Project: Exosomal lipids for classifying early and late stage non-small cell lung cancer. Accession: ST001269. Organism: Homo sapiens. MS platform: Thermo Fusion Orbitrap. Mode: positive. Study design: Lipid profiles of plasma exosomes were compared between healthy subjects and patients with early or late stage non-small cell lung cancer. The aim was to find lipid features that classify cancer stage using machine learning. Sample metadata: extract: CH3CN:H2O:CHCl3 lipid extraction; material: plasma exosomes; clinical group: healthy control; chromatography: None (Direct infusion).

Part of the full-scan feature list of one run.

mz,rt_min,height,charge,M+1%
564.499,7.21,1.7e5,1,39
167.070,7.21,8.4e4,-,-
239.091,7.21,8.3e4,-,-
1215.747,7.21,6.5e4,-,-
530.469,7.21,5.7e4,-,-
634.577,7.21,5.3e4,-,-
279.232,7.21,4.5e4,-,-
597.092,7.21,4.5e4,-,-
217.107,7.21,4.4e4,-,-
270.243,7.21,4.2e4,-,-
181.122,7.21,4.0e4,-,-
304.261,7.21,3.7e4,-,-
522.452,7.21,3.7e4,-,-
594.492,7.21,3.6e4,-,-
207.102,7.21,3.2e4,-,-
258.243,7.21,3.1e4,-,-
217.122,7.21,2.9e4,-,-
280.263,7.21,2.8e4,-,-
569.454,7.30,2.1e5,1,40
284.295,7.30,8.3e4,-,-
255.123,7.30,5.3e4,-,-
340.197,7.30,5.0e4,-,-
219.138,7.30,4.5e4,-,-
268.191,7.30,4.4e4,-,-
414.321,7.30,4.1e4,-,-
211.133,7.30,4.1e4,-,-
685.207,7.30,3.8e4,-,-
233.154,7.30,3.6e4,-,-
597.449,7.30,3.5e4,-,-
429.252,7.30,3.4e4,-,-
478.410,7.30,3.2e4,-,-
286.201,7.30,3.1e4,-,-
606.546,7.39,1.0e5,1,43
274.274,7.39,4.1e4,-,-
214.180,7.39,3.8e4,-,-
240.232,7.39,2.9e4,-,-
522.437,7.48,3.6e4,-,-
313.201,7.48,3.4e4,-,-
530.354,7.48,3.3e4,-,-
582.751,7.57,3.9e4,-,-
312.290,7.57,3.8e4,-,-
594.509,7.57,3.6e4,-,-
534.312,7.57,3.4e4,-,-
470.332,7.57,3.3e4,-,-
496.806,7.57,2.8e4,-,-
173.449,7.66,9.1e4,-,-
1215.482,7.66,5.5e4,-,-
567.741,7.66,3.4e4,-,-
621.445,7.66,3.3e4,-,-
599.390,7.75,3.2e4,-,-
602.098,7.75,3.1e4,-,-
244.263,7.84,3.5e6,-,-
993.743,7.84,4.3e4,-,-
666.391,7.84,3.8e4,-,-
551.381,7.84,3.6e4,-,-
223.169,7.84,3.2e4,-,-
964.781,7.84,3.1e4,-,-
832.241,7.84,2.9e4,-,-
693.410,7.84,2.8e4,-,-
605.585,7.93,4.7e4,-,-
296.295,7.93,3.5e4,-,-
281.211,7.93,3.1e4,-,-
377.233,8.02,4.6e4,-,-
414.321,8.02,3.8e4,-,-
612.102,8.02,3.5e4,-,-
213.149,8.02,3.1e4,-,-
433.241,8.02,3.0e4,-,-
788.537,8.20,3.6e4,-,-
242.211,8.20,3.6e4,-,-
811.561,8.20,3.5e4,-,-
714.536,8.20,3.0e4,-,-
835.757,8.29,3.3e4,-,-
664.887,8.38,3.4e4,-,-
696.846,8.38,3.2e4,-,-
300.895,8.47,4.4e4,-,-
465.143,8.47,3.6e4,-,-
561.874,8.47,3.3e4,-,-
616.816,8.47,2.7e4,-,-
217.107,8.65,3.8e4,-,-
530.861,8.74,3.1e4,-,-
243.942,8.74,2.3e4,-,-
805.155,8.83,3.3e4,-,-
666.836,8.92,3.4e4,-,-
392.288,8.92,2.7e4,-,-
191.128,8.92,2.3e4,-,-
650.796,9.01,3.9e4,-,-
202.078,9.10,2.7e6,-,-
719.854,9.10,6.1e4,-,-
596.899,9.10,5.7e4,-,-
614.819,9.10,5.1e4,-,-
460.924,9.10,4.8e4,-,-
560.872,9.10,4.8e4,-,-
546.831,9.10,4.7e4,-,-
744.852,9.10,4.6e4,-,-
682.806,9.10,4.2e4,-,-
776.807,9.10,4.2e4,-,-
528.912,9.10,4.1e4,-,-
562.816,9.10,4.1e4,-,-
762.819,9.10,3.9e4,-,-
379.916,9.10,3.9e4,-,-
